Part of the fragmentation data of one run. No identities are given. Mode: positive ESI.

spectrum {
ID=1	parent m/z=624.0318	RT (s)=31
mass/charge	Height
393.9701	3
413.9743	2
415.9712	2
455.9856	2
475.9915	3
477.9871	4
540.0045	12
558.0145	5
622.0289	100
624.0312	2
}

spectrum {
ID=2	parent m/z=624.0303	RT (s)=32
mass/charge	Height
331.9527	2
393.9683	3
413.9747	2
415.9693	3
455.9844	3
475.9910	4
477.9863	6
540.0037	16
558.0133	5
622.0283	100
624.0292	3
}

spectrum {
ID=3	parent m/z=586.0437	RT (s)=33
mass/charge	Height
215.1248	7
215.9770	7
224.9815	8
267.9440	7
270.9176	7
273.0911	7
311.9411	7
317.8599	7
332.0449	7
336.9453	8
351.0201	8
351.9550	7
393.9336	7
393.9657	10
411.0930	8
413.9763	17
437.8855	7
455.9808	11
458.0743	10
475.9913	9
478.9704	7
495.9937	8
516.7469	8
518.0129	9
540.9865	7
558.0115	100
559.0190	26
586.0443	37
}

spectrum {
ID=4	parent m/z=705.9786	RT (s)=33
mass/charge	Height
167.9968	9
209.0316	10
359.2459	10
368.9783	10
377.0208	9
415.9718	11
443.9626	11
444.2224	11
476.1209	10
485.4523	11
519.9691	11
533.4216	10
553.9296	9
562.0007	15
582.0063	19
601.8317	11
602.0207	52
603.0170	13
606.2628	12
622.0270	23
623.0299	21
644.0043	48
645.0167	14
661.9955	11
685.9758	22
686.0218	12
687.9547	12
705.9753	100
}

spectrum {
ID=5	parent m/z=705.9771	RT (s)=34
mass/charge	Height
140.0721	14
153.0220	9
173.9642	12
182.9681	9
311.9375	9
360.8110	12
390.0690	12
415.9684	10
418.9405	9
435.9699	9
477.9485	10
525.7003	10
540.0051	14
561.9990	10
582.0087	27
589.3018	9
602.0154	84
603.0268	19
604.0204	13
606.1206	9
622.0255	53
623.0162	9
644.0056	31
657.9880	11
685.9649	33
686.9825	12
689.9920	10
705.9748	100
}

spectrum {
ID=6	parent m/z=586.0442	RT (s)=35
mass/charge	Height
120.9925	6
183.9912	7
221.9418	6
270.0446	6
287.9487	6
291.8705	6
297.9396	6
301.1390	6
329.9514	7
330.0087	7
351.0032	6
352.9368	6
371.9786	6
391.9771	10
393.9657	11
413.9810	9
455.9809	17
456.9831	11
475.9889	21
493.9680	6
495.9956	13
538.0087	6
556.8243	7
558.0114	100
558.0911	6
559.0175	16
560.0171	7
586.0435	73
}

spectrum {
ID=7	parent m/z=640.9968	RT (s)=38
mass/charge	Height
61.9957	27
151.1492	36
196.1155	30
267.1031	33
272.9367	32
289.9482	31
290.0024	30
297.9774	43
323.2515	26
329.1571	27
352.0262	29
369.1883	29
388.8452	34
434.9704	30
438.8635	31
456.0179	26
458.3380	40
517.9972	27
520.0043	27
558.0305	30
562.0040	26
581.8176	39
601.8896	27
602.0176	100
603.0129	68
614.0745	32
614.1089	36
637.9587	32
}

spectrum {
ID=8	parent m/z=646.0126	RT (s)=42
mass/charge	Height
160.9889	9
201.0029	8
248.9476	8
253.0667	6
313.1814	8
326.9572	6
328.8360	8
331.1723	8
331.2193	8
338.2087	7
348.0320	7
361.1016	8
369.2187	6
378.2450	8
381.8294	6
393.3065	6
404.0940	7
406.7074	8
436.1441	7
465.3220	6
493.0361	15
518.9403	7
532.0174	7
546.4413	7
559.0019	6
573.4237	7
603.0019	6
644.0059	100
}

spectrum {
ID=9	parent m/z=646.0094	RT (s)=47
mass/charge	Height
212.1381	8
249.9994	7
250.1251	6
255.0247	6
303.1566	7
313.2025	6
323.2263	7
324.9654	8
325.1732	11
329.3914	7
339.1855	7
356.1967	6
380.9521	6
381.1267	7
387.2670	7
399.0710	6
403.8064	6
414.2503	7
415.7688	7
430.9582	6
437.1202	7
447.7440	7
453.1227	7
489.1154	9
568.3988	6
602.5289	7
605.2985	9
644.0078	100
}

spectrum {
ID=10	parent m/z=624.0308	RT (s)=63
mass/charge	Height
331.9520	2
393.9686	4
413.9746	3
415.9698	3
455.9845	4
475.9912	4
477.9868	7
540.0038	19
541.0048	2
558.0135	6
622.0287	100
624.0303	3
}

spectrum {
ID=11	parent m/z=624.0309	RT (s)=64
mass/charge	Height
331.9518	2
393.9687	4
413.9743	3
415.9696	3
455.9855	3
475.9908	4
477.9868	7
540.0037	19
541.0059	2
558.0140	5
622.0289	100
624.0300	3
}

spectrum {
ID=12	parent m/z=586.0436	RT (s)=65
mass/charge	Height
117.0050	6
192.9107	6
227.1990	6
245.9334	11
269.9302	6
285.9461	6
289.9413	8
290.9290	9
309.9490	8
319.0941	7
335.2105	7
341.1908	6
351.9608	10
359.1777	6
391.9687	6
393.9733	10
411.9785	8
413.9772	7
441.0258	8
455.9787	21
473.9889	6
475.9912	23
493.9884	6
503.0287	8
558.0144	100
558.1384	5
559.0063	23
586.0425	46
}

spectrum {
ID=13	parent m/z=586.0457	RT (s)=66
mass/charge	Height
103.0063	6
110.0714	7
123.9998	5
200.9804	9
226.9804	6
236.1542	5
243.9363	7
254.9295	7
267.9450	5
309.9509	8
311.0007	6
351.0347	6
360.1504	8
370.0862	8
385.1068	5
393.9661	5
394.9763	7
413.9805	12
421.0137	7
424.1601	6
432.9825	5
455.9806	17
475.9896	14
483.0855	6
556.0880	6
558.0134	100
559.0114	18
586.0438	57
}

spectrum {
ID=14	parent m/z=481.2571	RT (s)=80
mass/charge	Height
153.0858	11
171.0791	8
173.1287	10
177.0291	10
183.1454	10
185.1685	9
195.9789	9
197.0880	10
208.1070	9
225.0648	10
228.1137	10
229.1596	8
244.1846	10
253.1583	10
254.0874	9
264.1516	10
305.0665	11
321.1460	10
345.2267	9
360.2523	11
369.1897	10
385.0598	9
392.2080	9
416.2024	9
421.5153	9
424.1926	9
477.1488	11
481.2584	100
}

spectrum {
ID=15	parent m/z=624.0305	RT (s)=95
mass/charge	Height
331.9523	2
393.9686	4
413.9744	2
415.9701	2
455.9851	3
475.9909	4
477.9865	6
540.0036	17
541.0051	2
558.0129	5
622.0284	100
624.0300	3
}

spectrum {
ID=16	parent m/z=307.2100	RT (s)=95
mass/charge	Height
118.9964	10
121.0130	100
122.0145	9
122.9891	7
123.0088	9
123.9953	8
135.0319	5
137.0082	82
137.0367	6
138.0080	9
138.9933	5
139.0015	6
139.0230	8
139.0856	6
153.0018	47
153.9989	15
155.0163	27
156.0686	6
161.0982	5
171.0130	50
171.0583	6
172.0158	13
185.0603	5
205.1053	14
223.1173	10
224.1189	9
239.1090	8
291.1676	6
}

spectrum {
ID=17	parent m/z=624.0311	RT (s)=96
mass/charge	Height
331.9513	2
393.9687	4
413.9746	2
415.9708	2
455.9852	3
475.9915	4
477.9872	6
540.0037	18
558.0137	6
622.0286	100
624.0297	3
}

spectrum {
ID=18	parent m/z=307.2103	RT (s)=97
mass/charge	Height
76.0820	5
104.9812	13
105.1049	5
106.9786	5
118.9966	22
121.0127	100
122.0159	8
136.8443	5
137.0083	92
138.0051	7
138.9939	8
139.0014	16
140.0320	5
148.0807	5
153.0024	56
154.0031	11
155.0178	33
156.0202	8
171.0139	73
172.0131	13
173.0228	5
205.1085	11
206.1072	7
223.1142	28
239.1143	9
240.1135	6
245.0426	6
290.2154	5
}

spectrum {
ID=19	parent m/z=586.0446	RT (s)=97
mass/charge	Height
121.0799	11
129.1084	7
133.0885	8
149.0959	8
157.0461	7
164.9550	8
176.9868	10
227.0851	8
271.0874	10
289.9135	7
311.0111	7
351.9550	7
360.1880	7
362.0086	8
393.9704	13
411.9869	11
413.9774	9
455.9817	14
471.2103	7
475.9892	38
493.9941	8
495.5062	9
495.9955	7
497.1358	8
524.3513	7
558.0132	100
559.0165	17
586.0455	36
}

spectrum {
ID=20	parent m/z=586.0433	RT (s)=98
mass/charge	Height
84.0058	12
133.0575	9
134.1072	10
142.9426	9
166.0828	9
182.9438	9
220.0063	9
229.0274	10
245.9771	9
246.9195	12
311.9339	9
313.1931	11
325.1052	9
331.9518	14
343.1580	9
350.1415	9
351.9546	12
359.2397	9
385.1536	9
405.1136	9
414.0022	11
455.9893	26
475.9830	11
479.2239	9
495.9973	10
558.0146	100
559.0157	20
586.0469	49
}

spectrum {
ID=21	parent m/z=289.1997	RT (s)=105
mass/charge	Height
97.9911	8
104.9825	14
110.0693	7
117.0717	8
118.9959	27
121.0129	79
122.0124	10
122.9928	13
137.0067	100
138.0076	34
139.0050	12
150.9722	10
153.0018	64
154.0006	12
155.0195	24
156.9964	11
160.1175	12
171.0128	51
172.0107	15
172.0452	7
172.0843	7
173.0056	9
183.1718	7
185.0929	7
209.1522	7
226.1338	7
231.0927	11
252.9435	7
}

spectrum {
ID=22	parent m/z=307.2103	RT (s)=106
mass/charge	Height
104.9807	8
118.9967	14
119.9961	3
121.0127	98
121.0972	3
122.0126	14
122.9939	7
137.0079	100
137.0965	2
138.0081	15
138.9868	7
139.0030	5
139.0204	6
140.0228	3
152.9777	2
153.0026	60
154.0028	12
155.0183	27
157.0009	7
171.0132	50
172.0128	7
205.1049	10
206.1091	2
221.1012	5
223.1173	18
224.1181	4
239.1118	5
241.1021	3
}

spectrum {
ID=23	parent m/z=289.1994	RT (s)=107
mass/charge	Height
103.0023	6
104.9812	13
118.9973	24
119.9997	7
121.0133	76
121.0351	10
122.0138	10
122.9900	10
123.0127	7
126.0178	6
137.0077	100
138.0102	6
138.9866	9
153.0031	32
155.0188	18
156.0154	7
157.0006	12
157.0202	7
158.0017	9
169.0340	6
171.0131	43
179.0423	6
183.1160	7
224.9862	6
228.2300	32
229.2316	6
237.0765	6
272.2532	7
}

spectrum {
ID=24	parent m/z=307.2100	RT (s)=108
mass/charge	Height
104.9824	9
118.9969	27
119.9965	4
121.0131	92
122.0131	19
122.9915	7
123.0105	5
137.0076	100
138.0066	18
138.9868	7
139.0062	8
153.0024	55
154.0030	10
155.0188	27
156.0193	5
156.9968	5
157.0132	3
171.0132	59
172.0128	11
173.0108	7
205.1062	11
206.1057	3
221.1003	8
223.1166	16
224.1143	3
239.1092	11
240.1129	7
307.2103	4
}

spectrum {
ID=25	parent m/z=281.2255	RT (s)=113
mass/charge	Height
95.0890	5
107.0827	5
109.0997	5
117.0652	5
125.0534	5
131.0851	5
136.0248	5
136.0781	6
149.0224	14
153.0686	6
155.0919	6
182.1061	5
183.1168	5
185.9810	6
196.1767	6
197.1311	8
199.0688	5
210.1394	5
211.1147	5
217.1440	6
223.1503	5
225.1305	10
239.1757	9
254.1113	5
263.0706	5
267.2037	5
279.2249	6
281.2262	100
}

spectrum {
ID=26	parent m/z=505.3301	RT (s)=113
mass/charge	Height
133.0781	9
133.8773	9
147.0714	10
149.0936	11
149.1324	9
197.0853	10
201.0847	9
213.0220	9
214.0852	10
215.1422	9
223.1278	8
229.0515	9
249.1421	9
257.1145	8
263.1415	10
265.1348	18
269.1764	9
275.1189	9
294.1364	9
302.1953	10
313.1252	10
319.1581	14
353.1234	9
357.1390	11
386.2741	11
408.1479	10
425.1924	9
505.3294	100
}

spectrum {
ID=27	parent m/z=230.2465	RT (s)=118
mass/charge	Height
93.0723	5
95.0859	9
96.0879	4
107.0992	5
109.1004	4
110.1044	4
130.9064	4
131.0816	4
132.0529	4
133.1060	4
143.0781	4
147.1101	4
148.0204	4
158.0942	4
170.0096	4
171.0533	5
175.1537	4
177.1510	4
181.1056	5
197.0416	5
211.0556	10
212.0629	6
212.2359	24
213.0664	5
213.0947	4
213.2388	12
228.1680	4
230.2466	100
}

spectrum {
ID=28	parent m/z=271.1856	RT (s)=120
mass/charge	Height
100.0742	18
101.0780	5
102.0914	9
106.0857	15
107.0851	5
111.0791	9
121.1027	4
125.0972	5
137.0956	5
139.0734	6
139.0935	4
147.1169	4
149.1323	10
151.1441	11
153.0884	6
159.1155	5
166.1578	4
167.1410	10
191.1432	4
193.1561	7
195.1363	16
196.1383	4
212.2381	9
222.0632	4
230.2450	10
254.2467	100
255.2495	23
256.2624	32
}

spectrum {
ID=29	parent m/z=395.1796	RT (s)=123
mass/charge	Height
101.0628	13
110.0235	11
114.0928	13
133.1035	11
136.0828	11
138.0493	13
143.0520	12
159.1106	11
161.0943	12
181.1177	11
201.1666	12
217.1104	12
226.1668	13
231.1079	11
239.1113	12
247.0165	11
250.1851	12
254.0925	11
255.1646	12
269.1864	16
285.0869	12
285.1486	13
331.2051	13
379.3101	100
380.3108	28
393.0388	12
393.2184	14
393.2578	19
}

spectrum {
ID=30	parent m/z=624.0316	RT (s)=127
mass/charge	Height
331.9514	2
393.9688	3
413.9738	2
415.9704	2
455.9845	3
475.9904	3
477.9863	5
540.0038	12
558.0138	4
622.0286	100
624.0300	2
}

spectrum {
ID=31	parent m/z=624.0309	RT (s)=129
mass/charge	Height
393.9680	3
455.9850	2
475.9913	3
477.9872	5
540.0033	12
558.0141	4
622.0283	100
624.0306	2
}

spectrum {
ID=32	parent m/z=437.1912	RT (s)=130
mass/charge	Height
109.0997	6
121.0647	6
124.0751	9
147.0257	8
147.1173	6
149.0306	6
155.0647	5
183.0811	6
195.0980	6
207.1370	6
220.0654	7
224.0880	7
225.1187	5
229.1599	5
234.1544	5
235.0316	6
249.0921	6
260.8509	6
265.1284	6
273.1732	7
299.1280	6
299.2506	5
319.1618	5
337.7777	5
346.1732	6
376.2145	6
389.0412	6
437.1903	100
}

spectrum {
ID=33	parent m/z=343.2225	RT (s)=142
mass/charge	Height
119.0870	11
131.0521	12
133.0238	10
139.0717	9
147.0522	9
161.9387	10
163.0759	10
189.1635	10
197.1203	9
211.0713	9
215.1511	10
227.1963	10
231.1580	9
235.1048	9
240.1451	10
241.2059	12
245.0305	9
257.1466	14
269.1875	34
279.2006	10
285.1745	14
285.1837	10
313.1887	10
323.2384	11
328.6669	10
341.1737	11
341.2082	36
343.2229	100
}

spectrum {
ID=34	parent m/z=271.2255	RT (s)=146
mass/charge	Height
95.0855	71
105.0695	53
107.0859	46
109.1006	54
117.0739	38
123.1151	41
128.0903	36
133.1024	50
137.0949	54
141.1259	34
143.0829	47
147.1133	78
149.1361	38
156.1582	34
159.1181	70
161.1002	35
161.1278	59
163.1146	50
169.0995	37
173.1277	37
185.1336	36
186.2206	75
189.1690	37
208.2152	35
212.2367	55
213.1092	34
254.2499	42
256.2595	100
}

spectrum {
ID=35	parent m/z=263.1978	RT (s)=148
mass/charge	Height
95.0857	17
105.0656	11
119.0864	14
121.0626	9
125.0558	12
133.1012	8
137.0957	8
145.1020	14
147.1137	21
149.0962	9
161.0522	9
161.0948	12
168.0752	8
173.0976	13
175.1089	10
179.1078	9
183.0885	19
184.0986	100
185.1019	21
189.0651	11
191.0684	9
193.0987	10
215.1803	9
232.0862	11
247.1059	15
248.1260	11
261.1342	15
263.2012	18
}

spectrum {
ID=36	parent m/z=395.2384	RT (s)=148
mass/charge	Height
116.8718	8
124.9971	8
125.0958	8
131.0885	9
133.1081	9
143.0887	7
145.9792	8
149.0945	8
178.0571	9
195.1086	8
202.1574	8
214.0668	8
220.1805	9
235.7300	7
279.2189	7
285.1486	8
285.1755	8
303.2263	52
332.2660	8
347.2231	8
349.2323	55
350.2364	15
351.2325	8
357.2036	8
379.2596	8
379.3089	24
393.2530	15
395.2390	100
}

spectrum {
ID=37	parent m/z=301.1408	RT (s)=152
mass/charge	Height
107.0864	28
119.0856	33
123.1139	31
133.0999	33
137.0934	28
145.0608	25
145.1005	50
147.1139	28
155.0871	28
159.1161	46
161.0969	35
173.1306	28
175.1119	31
176.1488	26
187.1091	36
199.1473	30
201.1261	35
211.1099	34
215.1759	41
217.1903	34
225.1625	41
241.1943	45
245.1928	26
281.1840	41
285.2202	63
286.2237	27
299.1984	30
301.1387	100
}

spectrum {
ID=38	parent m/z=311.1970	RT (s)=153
mass/charge	Height
47.9113	32
91.0545	31
95.0290	31
95.0541	45
122.0575	31
123.1139	35
133.0943	31
147.0843	31
149.0225	100
149.0622	35
150.0609	32
151.1126	32
155.0524	34
161.1303	34
173.0113	31
184.1208	32
185.0930	32
185.1390	35
215.1920	34
225.1170	34
244.1694	35
265.1694	34
267.1000	33
279.2285	49
283.0278	32
294.1844	68
294.2492	33
311.1976	38
}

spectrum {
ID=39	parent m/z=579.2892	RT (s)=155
mass/charge	Height
149.1301	3
193.0462	3
222.0840	4
275.1645	4
277.2129	25
278.2181	6
283.8544	4
293.2037	4
297.2384	5
298.1045	3
301.1393	100
302.1411	19
302.1843	5
304.2399	5
305.2438	9
307.2174	8
308.2198	5
310.1988	4
313.2089	8
321.2397	5
323.2512	12
324.2559	4
325.2098	11
327.2277	55
328.2253	9
409.1873	11
558.0214	3
577.3661	7
}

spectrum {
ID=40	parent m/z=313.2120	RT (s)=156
mass/charge	Height
106.0834	7
107.0848	8
111.1188	8
115.0908	7
119.0523	7
119.0830	13
143.0838	11
147.1125	7
148.1172	6
149.1337	7
169.1023	7
187.1514	7
201.1297	11
209.1312	16
211.1468	7
217.1383	8
225.0860	7
226.0921	8
235.1658	7
249.1204	7
253.1903	10
260.2029	9
267.2657	7
279.2395	7
294.2458	8
297.3328	10
311.2605	13
313.2129	100
}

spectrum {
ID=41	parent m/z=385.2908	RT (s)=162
mass/charge	Height
95.0896	4
101.0289	3
109.1102	6
118.0287	4
123.1140	4
131.0863	3
149.0744	4
157.1012	4
167.1505	3
175.1012	3
190.1564	3
195.0844	3
233.1250	3
263.0807	3
271.2037	7
299.1180	4
321.1183	4
324.3272	8
327.2283	15
328.2368	4
329.2411	3
337.2596	3
340.3475	3
342.1762	4
343.2186	5
344.2347	3
383.2685	4
385.2904	100
}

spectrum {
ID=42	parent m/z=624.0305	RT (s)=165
mass/charge	Height
393.9688	3
413.9747	2
455.9854	2
475.9906	3
477.9867	5
540.0041	13
558.0139	4
622.0284	100
624.0315	2
}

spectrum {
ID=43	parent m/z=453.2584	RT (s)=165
mass/charge	Height
109.0987	14
121.0658	13
127.0442	13
139.0759	12
141.1305	12
149.0247	10
151.1444	12
152.1039	13
169.9944	13
170.0979	16
175.1462	10
177.1232	10
183.1350	10
196.0851	11
265.2484	10
309.1915	12
311.2115	13
352.3474	10
355.2262	12
370.2358	11
392.3103	11
431.2023	10
449.1589	10
450.3639	13
450.4010	17
451.2120	11
451.3268	15
453.2578	100
}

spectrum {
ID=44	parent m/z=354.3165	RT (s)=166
mass/charge	Height
97.0450	58
99.0633	100
101.0404	31
107.0844	28
109.1021	31
111.0608	28
113.0780	36
117.0699	20
120.0935	32
121.0998	19
141.1103	32
143.0843	23
150.0954	19
160.1277	29
163.1481	19
178.1606	21
186.2216	21
201.1300	21
214.2512	23
227.1754	24
253.0766	19
267.2495	21
273.2260	18
295.2776	35
313.2925	25
315.2283	56
324.3355	21
331.3047	44
}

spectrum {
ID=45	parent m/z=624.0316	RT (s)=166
mass/charge	Height
393.9689	3
455.9854	2
475.9909	3
477.9865	4
540.0032	13
558.0137	4
622.0284	100
624.0305	2
}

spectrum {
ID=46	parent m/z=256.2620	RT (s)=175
mass/charge	Height
52.0662	13
91.1210	12
95.0833	12
117.0697	12
119.0815	29
120.0811	41
127.9600	11
131.0818	11
135.1016	15
137.0935	11
145.1017	11
147.0795	11
155.0847	11
169.0292	11
170.0645	10
171.1003	10
172.1237	12
175.1252	14
181.0881	11
186.1955	11
192.9221	12
197.1287	12
199.1140	14
203.1055	13
203.1407	11
254.1276	17
254.1906	20
256.2626	100
}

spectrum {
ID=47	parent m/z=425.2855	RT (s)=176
mass/charge	Height
114.0900	4
121.0255	2
127.0765	2
137.1308	2
149.0215	5
158.1919	2
165.0601	2
165.1265	3
172.9906	2
196.8625	2
211.1438	2
214.0507	3
233.1524	2
239.1608	2
245.1335	2
256.0802	2
315.1137	5
316.1145	4
324.3181	6
360.2606	2
366.2169	3
377.2993	2
381.2458	5
391.3230	2
396.3644	2
423.2682	3
423.3252	3
425.2849	100
}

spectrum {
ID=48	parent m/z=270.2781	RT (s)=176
mass/charge	Height
97.0658	37
121.0672	22
128.0612	28
133.1006	37
142.0769	21
145.1001	40
148.0895	21
157.0997	49
158.1515	68
159.1190	22
160.1606	24
163.1107	31
169.1004	33
173.1305	25
175.1144	35
175.1479	32
186.2247	25
188.1214	23
189.1259	53
189.1617	20
199.1465	25
201.1292	22
201.1617	67
203.1375	25
245.1833	22
255.2092	27
258.1961	49
270.2773	100
}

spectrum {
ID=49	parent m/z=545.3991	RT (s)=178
mass/charge	Height
130.0869	5
181.0939	4
183.9781	4
189.0872	4
213.0312	4
225.1221	4
231.0992	4
245.1321	4
254.1246	6
260.9508	4
263.1582	4
301.2120	5
303.1754	5
305.0638	4
319.6632	4
327.2311	7
335.2533	4
348.1775	6
355.9162	4
375.1826	4
375.3136	7
384.2656	4
387.3223	4
407.2899	4
493.9984	4
504.4768	4
543.1412	4
545.3992	100
}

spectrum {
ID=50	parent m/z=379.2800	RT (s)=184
mass/charge	Height
93.0707	50
94.0647	36
107.0851	27
111.0792	30
135.0879	31
137.1030	28
140.9962	27
147.0743	27
147.1153	29
148.1200	29
149.1329	32
171.1266	38
195.0819	27
197.0785	55
206.2081	32
211.1007	32
214.2492	41
215.1808	34
240.1149	27
251.2054	27
270.0389	29
309.2375	31
326.1608	31
331.2493	27
339.2030	37
377.1801	28
377.2952	100
379.2809	40
}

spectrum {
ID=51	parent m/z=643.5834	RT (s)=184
mass/charge	Height
121.0129	100
122.0123	27
133.0877	15
137.0073	86
138.0049	21
153.0036	74
154.0018	22
171.0130	68
171.0434	12
273.0819	12
274.2690	15
311.2287	13
327.2255	12
332.2589	13
347.3054	12
365.1353	13
373.2877	27
374.2942	26
391.3059	94
391.3568	11
392.3053	52
393.7021	12
407.3006	19
475.3547	11
626.5736	13
640.4600	14
641.4271	33
643.5853	31
}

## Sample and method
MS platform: maXis
Run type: blank
Data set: Cave Bacteria Metabolic Profiling
